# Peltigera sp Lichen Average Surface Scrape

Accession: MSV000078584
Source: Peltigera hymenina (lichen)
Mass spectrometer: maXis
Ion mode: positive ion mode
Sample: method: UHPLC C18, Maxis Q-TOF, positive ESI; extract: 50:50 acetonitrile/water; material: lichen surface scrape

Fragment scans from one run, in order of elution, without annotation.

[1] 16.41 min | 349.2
(64.1,2)|(82.1,3)|(133.6,3)|(156.1,3)|(165.1,7)|(180.1,7)|(193.1,3)|(194.1,13)|(201.1,3)|(210.1,6)
(281.8,3)|(281.9,3)|(289.2,3)|(332.9,3)|(342.2,3)|(347.3,4)|(349.2,100)|(349.2,4)

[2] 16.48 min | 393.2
(115.6,10)|(135.1,6)|(155.1,7)|(159.1,8)|(161.0,7)|(179.1,7)|(193.2,7)|(201.7,7)|(220.1,9)|(252.8,6)
(253.1,7)|(281.5,6)|(293.2,7)|(340.0,6)|(359.3,10)|(391.3,12)|(393.2,100)|(393.3,4)

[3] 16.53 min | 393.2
(170.7,8)|(173.1,6)|(254.3,6)|(255.1,7)|(255.2,7)|(262.6,8)|(288.9,7)|(293.7,7)|(306.7,6)|(311.7,7)
(317.3,9)|(327.0,9)|(351.2,6)|(371.1,7)|(391.3,12)|(391.3,9)|(393.2,100)|(393.3,6)

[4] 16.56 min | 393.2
(85.9,6)|(117.1,8)|(158.4,6)|(159.3,8)|(185.0,8)|(193.6,6)|(204.1,6)|(240.7,7)|(284.1,8)|(297.8,7)
(298.4,7)|(315.7,7)|(325.2,7)|(325.3,7)|(325.8,6)|(373.3,6)|(391.3,11)|(393.2,100)

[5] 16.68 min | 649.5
(152.1,6)|(174.1,5)|(226.9,10)|(266.2,6)|(277.1,6)|(308.9,5)|(424.9,6)|(445.6,7)|(566.3,7)|(568.3,5)
(583.1,6)|(604.0,7)|(621.7,6)|(647.4,7)|(647.4,10)|(649.4,100)|(649.6,7)|(649.6,8)

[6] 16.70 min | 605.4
(161.1,8)|(173.1,9)|(182.9,8)|(198.0,8)|(215.5,10)|(223.2,8)|(240.1,9)|(254.0,8)|(284.3,8)|(311.3,11)
(336.9,9)|(337.8,9)|(349.3,8)|(367.1,9)|(383.1,8)|(454.9,7)|(547.4,8)|(605.4,100)

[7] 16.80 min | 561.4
(204.2,3)|(226.9,3)|(228.3,3)|(297.2,3)|(345.6,3)|(388.8,4)|(407.4,3)|(411.8,3)|(430.9,3)|(441.1,3)
(457.3,3)|(520.2,3)|(521.2,3)|(522.5,3)|(559.4,4)|(559.5,3)|(561.1,4)|(561.4,100)

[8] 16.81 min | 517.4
(133.0,7)|(167.2,6)|(181.7,10)|(186.3,8)|(196.2,6)|(211.0,6)|(225.7,8)|(296.3,7)|(376.2,8)|(419.0,7)
(423.3,6)|(463.3,6)|(468.6,6)|(471.2,6)|(483.9,6)|(514.3,10)|(517.3,8)|(517.4,100)

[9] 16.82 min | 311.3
(63.6,2)|(131.7,2)|(135.1,2)|(150.3,3)|(174.1,3)|(210.1,3)|(213.0,3)|(228.4,2)|(233.2,2)|(255.6,2)
(280.7,2)|(302.3,3)|(308.4,2)|(309.1,3)|(309.1,6)|(309.2,31)|(311.2,23)|(311.3,100)

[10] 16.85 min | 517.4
(152.0,3)|(164.4,4)|(174.1,3)|(183.1,3)|(195.0,3)|(243.7,3)|(289.4,3)|(331.3,4)|(379.2,4)|(390.0,3)
(458.8,3)|(470.2,3)|(471.5,3)|(484.8,4)|(496.1,3)|(498.4,3)|(514.4,3)|(517.4,100)

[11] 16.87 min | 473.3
(83.0,5)|(134.3,5)|(152.9,5)|(167.0,5)|(181.0,5)|(202.7,5)|(213.0,6)|(259.2,6)|(280.1,4)|(280.4,6)
(417.3,5)|(431.2,4)|(439.2,5)|(448.8,4)|(468.2,5)|(473.2,7)|(473.3,100)|(473.4,5)

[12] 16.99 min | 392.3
(78.2,3)|(80.2,3)|(80.3,3)|(119.1,4)|(130.1,4)|(131.0,4)|(138.6,4)|(146.1,4)|(157.1,4)|(172.1,14)
(174.1,4)|(224.1,4)|(250.2,5)|(252.2,5)|(267.2,4)|(376.3,4)|(389.3,3)|(392.3,100)

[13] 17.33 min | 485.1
(254.1,3)|(290.0,3)|(375.5,3)|(376.9,3)|(380.4,4)|(381.0,3)|(410.1,4)|(420.9,3)|(476.5,3)|(482.3,3)
(482.6,3)|(482.8,4)|(482.8,3)|(482.9,3)|(483.3,8)|(485.1,100)|(485.3,4)|(485.4,3)

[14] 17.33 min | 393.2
(107.1,6)|(140.9,8)|(173.1,8)|(201.4,8)|(229.8,7)|(276.2,6)|(281.2,6)|(292.2,8)|(308.5,6)|(325.3,7)
(331.2,7)|(353.2,6)|(367.2,8)|(391.3,9)|(391.3,10)|(391.5,11)|(393.2,100)|(393.3,7)

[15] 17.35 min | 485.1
(135.0,2)|(199.1,3)|(209.9,3)|(296.1,3)|(300.7,2)|(339.8,2)|(356.1,2)|(357.4,3)|(367.0,2)|(368.9,3)
(395.9,3)|(442.3,3)|(460.2,3)|(476.6,3)|(482.3,6)|(482.8,4)|(485.1,100)|(485.4,3)

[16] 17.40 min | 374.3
(60.7,7)|(109.1,9)|(152.0,8)|(177.2,7)|(216.5,7)|(230.9,10)|(239.2,8)|(278.2,7)|(305.2,7)|(308.9,10)
(309.2,8)|(315.2,8)|(327.7,7)|(330.3,8)|(372.2,9)|(372.3,7)|(372.3,8)|(374.3,100)

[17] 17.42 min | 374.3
(78.7,6)|(157.0,8)|(173.1,7)|(180.0,6)|(221.1,6)|(244.8,7)|(249.1,6)|(254.9,7)|(256.2,7)|(274.1,7)
(292.2,6)|(305.2,7)|(307.2,6)|(309.2,6)|(333.9,6)|(367.2,6)|(372.3,7)|(374.3,100)

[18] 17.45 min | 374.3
(57.5,5)|(131.9,5)|(163.8,6)|(186.7,6)|(195.0,5)|(283.3,5)|(300.1,5)|(304.9,6)|(305.2,5)|(319.2,7)
(327.1,5)|(330.7,5)|(354.5,5)|(363.7,5)|(374.1,6)|(374.2,5)|(374.2,7)|(374.3,100)

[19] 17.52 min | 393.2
(72.8,5)|(82.3,6)|(117.7,6)|(135.8,4)|(149.0,27)|(150.0,5)|(167.0,5)|(305.9,5)|(337.1,4)|(352.1,4)
(353.2,6)|(360.7,5)|(372.3,4)|(375.3,6)|(391.3,5)|(391.3,9)|(393.2,100)|(393.3,5)

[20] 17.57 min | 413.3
(58.1,6)|(129.1,8)|(143.0,7)|(262.5,6)|(281.2,6)|(298.1,6)|(301.1,15)|(306.9,6)|(326.2,6)|(349.2,12)
(356.3,6)|(357.2,6)|(371.2,10)|(389.2,6)|(407.8,6)|(411.3,9)|(413.3,100)|(413.3,9)

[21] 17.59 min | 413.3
(88.0,7)|(119.7,5)|(132.9,6)|(141.6,6)|(143.0,6)|(173.1,6)|(195.1,6)|(228.2,8)|(235.2,7)|(237.2,6)
(259.1,6)|(301.1,11)|(304.1,7)|(335.2,7)|(355.3,7)|(381.7,6)|(410.5,6)|(413.3,100)

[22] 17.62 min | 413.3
(57.0,8)|(143.1,11)|(167.5,11)|(189.0,8)|(189.9,8)|(224.9,8)|(255.0,9)|(300.3,9)|(301.1,9)|(320.4,9)
(335.3,9)|(352.8,9)|(353.1,9)|(375.3,9)|(376.3,9)|(389.1,9)|(389.2,8)|(413.3,100)

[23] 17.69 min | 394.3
(149.0,50)|(161.2,29)|(219.2,30)|(241.9,30)|(255.0,35)|(288.5,26)|(303.1,26)|(324.2,30)|(329.3,26)|(332.2,29)
(334.2,30)|(335.3,27)|(343.0,28)|(373.4,35)|(374.3,29)|(392.7,26)|(394.2,100)|(394.3,53)

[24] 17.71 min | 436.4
(70.1,11)|(99.1,17)|(128.7,10)|(156.1,14)|(201.0,10)|(283.3,23)|(284.3,15)|(298.6,10)|(301.3,26)|(329.2,10)
(339.3,27)|(357.3,100)|(358.4,47)|(359.4,15)|(371.2,10)|(393.3,10)|(426.1,10)|(436.4,18)

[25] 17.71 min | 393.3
(100.7,7)|(110.0,7)|(149.0,20)|(150.0,8)|(175.1,7)|(195.1,9)|(195.7,8)|(199.2,7)|(229.0,7)|(275.4,7)
(294.5,7)|(323.2,9)|(358.1,8)|(377.7,8)|(391.2,7)|(393.2,9)|(393.2,100)|(393.3,93)

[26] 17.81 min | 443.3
(78.3,11)|(122.1,7)|(134.0,7)|(150.9,10)|(157.1,6)|(176.0,6)|(187.0,7)|(191.2,8)|(279.2,7)|(289.7,9)
(298.5,7)|(306.9,7)|(334.2,7)|(352.8,7)|(366.9,7)|(430.6,7)|(441.3,15)|(443.3,100)

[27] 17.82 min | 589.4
(87.9,9)|(173.1,8)|(233.1,9)|(252.9,8)|(287.4,8)|(313.3,8)|(335.3,9)|(350.3,9)|(359.3,9)|(479.4,8)
(483.9,9)|(540.3,8)|(556.3,10)|(568.0,9)|(586.5,8)|(587.4,9)|(589.4,100)|(589.5,17)

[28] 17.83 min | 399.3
(49.0,7)|(116.1,6)|(129.1,8)|(130.0,6)|(130.1,7)|(138.2,7)|(163.0,6)|(164.5,7)|(165.0,6)|(186.1,6)
(198.0,7)|(254.3,7)|(257.9,6)|(261.2,7)|(329.1,6)|(378.9,8)|(397.3,15)|(399.3,100)

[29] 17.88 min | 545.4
(105.1,5)|(144.1,7)|(167.0,7)|(191.1,5)|(210.1,6)|(247.4,5)|(261.4,5)|(271.3,6)|(413.9,5)|(438.1,5)
(481.3,7)|(511.3,8)|(541.2,6)|(542.8,6)|(543.1,9)|(543.4,9)|(545.4,100)|(545.4,7)

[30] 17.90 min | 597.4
(61.6,4)|(109.3,3)|(203.1,3)|(211.1,3)|(214.2,3)|(226.9,3)|(260.8,3)|(294.9,5)|(300.1,3)|(301.1,3)
(329.3,3)|(375.2,3)|(502.7,3)|(533.3,4)|(594.4,3)|(595.4,5)|(595.5,3)|(597.4,100)

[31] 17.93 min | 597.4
(133.2,3)|(190.1,3)|(215.2,3)|(227.5,3)|(267.1,3)|(312.3,3)|(377.9,3)|(435.4,6)|(437.3,3)|(511.4,3)
(526.4,5)|(594.8,3)|(595.4,3)|(597.2,3)|(597.3,3)|(597.4,4)|(597.4,100)|(597.6,5)

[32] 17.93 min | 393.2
(144.9,6)|(149.0,7)|(167.0,5)|(183.1,6)|(184.1,6)|(190.9,6)|(191.2,5)|(214.8,9)|(250.7,6)|(269.2,5)
(269.5,5)|(308.7,7)|(337.1,5)|(378.4,6)|(391.3,9)|(391.3,5)|(393.2,100)|(393.3,14)

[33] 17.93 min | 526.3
(173.1,12)|(233.1,8)|(250.2,8)|(251.1,8)|(252.9,12)|(285.0,9)|(286.2,9)|(309.2,8)|(321.9,7)|(357.3,7)
(417.2,7)|(464.3,8)|(485.3,9)|(495.4,7)|(502.1,7)|(524.4,19)|(526.3,100)|(526.4,9)

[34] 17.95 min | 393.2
(60.2,7)|(65.8,7)|(95.1,6)|(159.1,6)|(193.2,7)|(210.1,5)|(217.9,5)|(225.1,6)|(232.4,5)|(252.4,6)
(263.2,7)|(287.4,8)|(323.2,6)|(357.9,5)|(363.9,6)|(393.1,5)|(393.2,100)|(393.3,11)

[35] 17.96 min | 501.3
(79.2,7)|(147.0,9)|(159.0,7)|(173.1,10)|(193.1,8)|(227.0,10)|(230.9,7)|(231.1,9)|(232.1,7)|(362.9,7)
(367.7,7)|(375.4,8)|(388.9,8)|(433.5,7)|(463.7,7)|(499.4,17)|(501.2,7)|(501.3,100)

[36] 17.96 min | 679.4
(123.1,5)|(133.1,7)|(193.2,6)|(224.9,7)|(227.0,13)|(247.2,6)|(251.1,6)|(305.2,6)|(513.2,6)|(663.6,6)
(675.7,7)|(676.2,7)|(676.4,7)|(676.7,7)|(677.4,9)|(679.4,100)|(679.5,6)|(679.6,6)

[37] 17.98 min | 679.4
(226.9,5)|(247.8,4)|(271.1,3)|(300.2,3)|(300.2,4)|(337.1,3)|(428.3,3)|(463.0,3)|(473.4,3)|(506.4,4)
(635.4,4)|(657.6,4)|(657.7,3)|(676.6,4)|(677.4,7)|(677.5,9)|(679.3,4)|(679.4,100)

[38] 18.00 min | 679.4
(146.1,5)|(219.2,5)|(274.2,6)|(300.1,5)|(323.2,4)|(369.3,5)|(528.3,5)|(609.9,4)|(658.6,5)|(659.6,6)
(660.6,4)|(676.6,5)|(676.8,5)|(677.4,16)|(677.6,4)|(677.7,5)|(679.4,100)|(679.5,6)

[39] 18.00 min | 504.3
(175.2,6)|(181.6,6)|(207.1,6)|(278.7,9)|(333.3,10)|(339.2,6)|(393.2,7)|(405.2,7)|(435.2,7)|(462.1,7)
(467.3,12)|(493.3,7)|(500.8,7)|(501.3,34)|(502.2,6)|(502.3,27)|(504.3,9)|(504.3,100)

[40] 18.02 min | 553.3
(166.1,6)|(260.0,5)|(269.2,5)|(299.2,36)|(307.3,5)|(443.3,6)|(455.3,6)|(482.3,5)|(484.4,5)|(495.5,5)
(497.8,5)|(516.8,5)|(519.9,7)|(546.0,6)|(550.6,10)|(551.4,5)|(551.5,9)|(553.3,100)

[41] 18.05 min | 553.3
(103.0,9)|(103.3,9)|(107.0,10)|(173.2,9)|(202.3,10)|(248.2,9)|(299.2,11)|(315.2,9)|(419.2,11)|(505.2,9)
(532.0,10)|(550.4,13)|(550.6,20)|(551.4,10)|(551.5,12)|(553.3,100)|(553.4,13)|(553.5,13)

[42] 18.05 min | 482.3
(135.1,10)|(225.1,13)|(317.3,9)|(321.3,13)|(322.3,15)|(353.1,10)|(355.2,17)|(373.7,11)|(396.3,10)|(422.4,14)
(441.3,10)|(441.3,14)|(461.4,33)|(462.4,34)|(479.4,51)|(480.4,54)|(482.3,100)|(482.4,12)

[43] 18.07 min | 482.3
(47.4,4)|(241.3,4)|(265.0,4)|(276.2,4)|(281.3,4)|(348.2,4)|(355.2,17)|(423.4,5)|(441.3,5)|(445.3,7)
(461.4,15)|(462.4,12)|(463.4,4)|(471.8,4)|(479.4,37)|(480.4,36)|(482.2,4)|(482.3,100)

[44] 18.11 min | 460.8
(82.9,6)|(101.7,6)|(182.2,6)|(189.0,7)|(266.0,7)|(315.2,9)|(351.2,7)|(380.1,6)|(393.2,6)|(445.3,6)
(449.3,7)|(449.8,6)|(457.3,6)|(458.3,28)|(458.8,6)|(460.4,7)|(460.8,100)|(460.9,6)

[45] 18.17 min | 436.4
(100.1,7)|(149.0,8)|(274.5,5)|(301.3,16)|(315.3,5)|(339.3,22)|(340.3,14)|(357.4,100)|(358.4,24)|(359.4,10)
(371.2,5)|(395.4,6)|(413.4,9)|(414.4,8)|(433.3,6)|(436.1,6)|(436.3,78)|(436.4,27)

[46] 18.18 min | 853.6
(105.5,8)|(133.0,8)|(208.2,8)|(227.0,9)|(271.0,8)|(294.9,10)|(320.1,10)|(321.3,9)|(343.2,8)|(376.1,8)
(421.2,8)|(438.4,10)|(481.3,8)|(688.3,8)|(789.5,9)|(835.3,8)|(853.2,10)|(853.6,100)

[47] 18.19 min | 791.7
(143.0,3)|(159.0,4)|(244.2,3)|(253.9,5)|(377.3,6)|(424.2,4)|(430.9,4)|(515.3,4)|(540.4,4)|(721.4,4)
(731.9,3)|(788.0,4)|(788.6,4)|(789.7,5)|(791.5,4)|(791.6,3)|(791.6,4)|(791.7,100)

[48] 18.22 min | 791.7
(90.0,3)|(161.0,4)|(209.1,4)|(217.1,4)|(226.9,4)|(327.2,3)|(344.9,4)|(357.2,6)|(573.1,4)|(586.9,4)
(603.3,4)|(643.4,3)|(686.6,4)|(734.6,3)|(789.6,5)|(789.7,7)|(791.7,100)|(791.9,3)

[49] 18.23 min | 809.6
(147.1,6)|(150.1,5)|(173.1,10)|(231.2,7)|(236.2,6)|(325.2,9)|(371.2,6)|(427.3,6)|(427.4,5)|(428.9,6)
(474.9,6)|(516.4,6)|(525.4,6)|(543.4,6)|(763.7,5)|(773.5,5)|(807.5,10)|(809.6,100)

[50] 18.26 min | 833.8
(135.7,12)|(173.1,27)|(175.1,14)|(245.2,12)|(321.3,12)|(345.3,13)|(363.3,29)|(421.4,17)|(579.5,14)|(581.5,12)
(627.8,12)|(707.7,13)|(775.7,16)|(777.7,14)|(779.7,15)|(831.4,18)|(831.7,13)|(833.8,100)

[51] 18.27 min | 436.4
(116.1,13)|(252.9,13)|(283.3,20)|(299.3,11)|(301.3,15)|(319.3,13)|(339.3,36)|(340.3,17)|(357.3,12)|(357.3,100)
(358.4,31)|(359.4,11)|(371.4,17)|(375.4,13)|(402.3,12)|(418.4,11)|(421.4,12)|(436.4,39)

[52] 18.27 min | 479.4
(67.3,11)|(103.1,10)|(173.1,10)|(180.2,9)|(199.1,9)|(225.1,15)|(270.3,10)|(321.3,14)|(361.3,9)|(417.9,9)
(421.3,10)|(439.2,10)|(461.4,61)|(462.4,21)|(464.2,10)|(477.3,11)|(479.4,9)|(479.4,100)

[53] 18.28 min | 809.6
(131.1,11)|(159.0,9)|(163.2,11)|(226.9,33)|(276.0,11)|(337.1,10)|(376.3,9)|(445.2,10)|(551.2,10)|(554.9,10)
(675.5,9)|(775.2,10)|(805.6,10)|(805.7,18)|(805.8,10)|(807.7,12)|(807.8,12)|(809.6,100)

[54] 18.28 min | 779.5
(134.8,7)|(174.3,9)|(184.1,8)|(226.9,9)|(239.2,8)|(287.1,8)|(361.3,7)|(372.1,8)|(432.8,7)|(455.3,9)
(587.5,7)|(711.1,8)|(745.6,7)|(753.2,7)|(759.7,7)|(772.0,8)|(773.8,8)|(779.5,100)

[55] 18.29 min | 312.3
(102.1,7)|(128.1,9)|(131.2,7)|(144.1,10)|(147.9,7)|(172.2,8)|(176.7,6)|(195.6,7)|(213.5,8)|(223.1,6)
(229.2,9)|(256.3,7)|(279.0,11)|(283.7,6)|(310.0,5)|(312.3,5)|(312.3,100)

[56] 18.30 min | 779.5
(119.1,8)|(135.1,6)|(175.0,7)|(179.2,7)|(226.9,7)|(276.3,7)|(287.2,7)|(301.2,7)|(355.3,7)|(411.4,8)
(445.9,7)|(641.8,7)|(711.1,8)|(776.5,9)|(777.7,11)|(778.0,8)|(779.5,100)|(779.7,8)

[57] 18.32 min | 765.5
(216.9,4)|(266.0,5)|(397.3,5)|(416.3,5)|(430.9,5)|(455.3,5)|(456.3,4)|(466.9,6)|(501.2,5)|(534.3,5)
(558.9,5)|(564.8,4)|(645.6,5)|(705.0,5)|(731.5,5)|(763.7,6)|(765.5,100)|(765.6,5)

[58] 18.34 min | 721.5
(174.9,3)|(226.9,6)|(336.8,3)|(352.3,3)|(430.9,3)|(441.3,3)|(442.3,3)|(443.3,3)|(447.9,4)|(451.5,3)
(462.0,3)|(523.7,3)|(561.0,3)|(600.3,3)|(609.5,3)|(655.0,3)|(685.4,3)|(721.5,100)

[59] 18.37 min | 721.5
(67.2,3)|(227.0,3)|(234.9,3)|(324.2,2)|(324.2,2)|(327.0,3)|(359.3,3)|(362.9,2)|(366.2,3)|(411.3,3)
(413.3,3)|(468.8,3)|(637.0,3)|(643.8,3)|(700.6,4)|(719.5,3)|(721.5,100)|(721.7,3)

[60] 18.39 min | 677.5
(135.0,4)|(136.1,4)|(162.1,5)|(226.9,6)|(253.0,4)|(263.2,4)|(343.9,4)|(373.3,4)|(401.9,4)|(421.4,5)
(476.2,4)|(674.9,4)|(675.6,7)|(676.0,4)|(677.5,100)|(677.6,5)|(677.6,7)|(677.7,6)

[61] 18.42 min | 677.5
(189.0,2)|(247.1,2)|(250.2,3)|(266.0,2)|(310.3,3)|(374.9,2)|(421.4,4)|(427.3,3)|(473.8,3)|(499.3,2)
(658.6,4)|(671.7,2)|(674.5,3)|(674.6,3)|(675.5,4)|(675.6,4)|(677.5,100)|(677.7,3)

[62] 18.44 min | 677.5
(216.9,4)|(228.0,4)|(229.2,4)|(254.0,4)|(266.0,5)|(321.2,4)|(376.3,9)|(409.1,4)|(472.9,5)|(609.4,4)
(657.5,4)|(657.6,4)|(658.7,4)|(675.7,8)|(677.4,4)|(677.5,100)|(677.6,4)|(677.7,5)

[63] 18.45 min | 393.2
(150.1,4)|(188.1,4)|(193.7,5)|(195.1,4)|(200.5,4)|(214.8,5)|(222.1,4)|(227.0,10)|(277.7,4)|(282.3,4)
(327.0,4)|(337.1,5)|(338.3,4)|(345.2,4)|(353.7,4)|(391.2,4)|(393.2,100)|(393.3,7)

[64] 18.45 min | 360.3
(86.7,8)|(91.0,7)|(153.1,7)|(159.0,7)|(161.0,6)|(163.9,10)|(193.1,6)|(227.0,11)|(320.2,6)|(320.8,8)
(321.2,10)|(330.9,5)|(340.3,7)|(342.2,6)|(343.3,7)|(358.1,8)|(358.2,6)|(360.3,100)

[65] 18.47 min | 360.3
(71.4,4)|(89.1,4)|(125.0,4)|(127.4,7)|(148.1,4)|(159.0,5)|(227.0,10)|(234.2,6)|(283.9,4)|(319.1,4)
(335.3,6)|(337.2,4)|(341.2,5)|(341.5,5)|(353.3,5)|(358.2,4)|(358.2,4)|(360.3,100)

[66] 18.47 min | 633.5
(123.0,2)|(157.8,3)|(159.0,4)|(163.6,3)|(226.9,11)|(269.0,2)|(294.9,3)|(360.3,3)|(362.9,5)|(401.8,2)
(430.9,6)|(431.0,3)|(431.9,2)|(533.0,2)|(568.3,2)|(569.9,3)|(631.4,2)|(633.5,100)

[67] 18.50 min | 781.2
(48.8,11)|(174.0,10)|(217.1,11)|(294.9,12)|(305.2,11)|(320.9,11)|(353.9,11)|(371.2,11)|(376.3,28)|(441.3,61)
(442.3,22)|(533.4,11)|(715.9,11)|(779.5,39)|(779.6,21)|(781.2,100)|(781.5,12)|(781.6,16)

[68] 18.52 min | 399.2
(88.6,6)|(120.2,5)|(124.1,5)|(135.1,6)|(139.0,5)|(149.1,6)|(156.1,6)|(243.1,5)|(265.8,8)|(295.2,5)
(321.3,6)|(338.3,52)|(339.3,18)|(340.4,6)|(360.3,5)|(379.0,5)|(399.2,100)|(399.3,9)

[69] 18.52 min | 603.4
(50.6,7)|(60.8,10)|(71.5,9)|(86.0,7)|(130.0,8)|(173.1,22)|(174.1,7)|(228.0,7)|(294.9,8)|(329.2,9)
(374.3,7)|(403.0,7)|(411.3,7)|(430.2,7)|(521.7,7)|(557.4,10)|(583.0,7)|(603.4,100)

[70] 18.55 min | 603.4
(86.1,7)|(159.0,11)|(173.1,28)|(266.0,8)|(267.1,7)|(339.7,7)|(349.6,7)|(393.2,6)|(443.4,6)|(467.4,7)
(536.3,8)|(545.5,7)|(580.2,10)|(601.4,10)|(601.5,8)|(603.2,7)|(603.4,100)|(603.5,7)

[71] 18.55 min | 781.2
(105.8,11)|(111.7,13)|(146.1,11)|(184.1,12)|(315.2,13)|(317.2,13)|(338.3,10)|(360.3,13)|(376.3,13)|(392.9,11)
(394.3,12)|(441.3,100)|(442.3,32)|(443.3,13)|(445.3,17)|(445.4,11)|(779.5,22)|(781.2,96)

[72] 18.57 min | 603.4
(173.1,7)|(181.0,4)|(207.2,4)|(222.9,5)|(266.0,11)|(382.3,5)|(401.9,7)|(430.9,4)|(444.1,5)|(533.3,5)
(544.9,5)|(558.4,4)|(563.0,4)|(563.9,4)|(601.4,5)|(601.4,5)|(603.4,100)|(603.5,6)

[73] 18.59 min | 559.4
(220.7,7)|(223.1,11)|(227.0,7)|(235.6,7)|(392.4,7)|(404.3,7)|(457.6,7)|(517.3,7)|(535.5,10)|(541.4,8)
(544.4,6)|(555.3,6)|(555.9,7)|(557.4,8)|(557.5,7)|(559.1,9)|(559.4,100)|(559.5,8)

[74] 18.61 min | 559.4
(83.3,5)|(133.9,5)|(159.0,5)|(207.2,4)|(217.1,4)|(223.1,5)|(226.9,5)|(293.2,4)|(396.3,4)|(424.9,5)
(465.0,5)|(499.4,5)|(499.5,5)|(556.5,5)|(557.1,6)|(557.4,4)|(559.1,23)|(559.4,100)
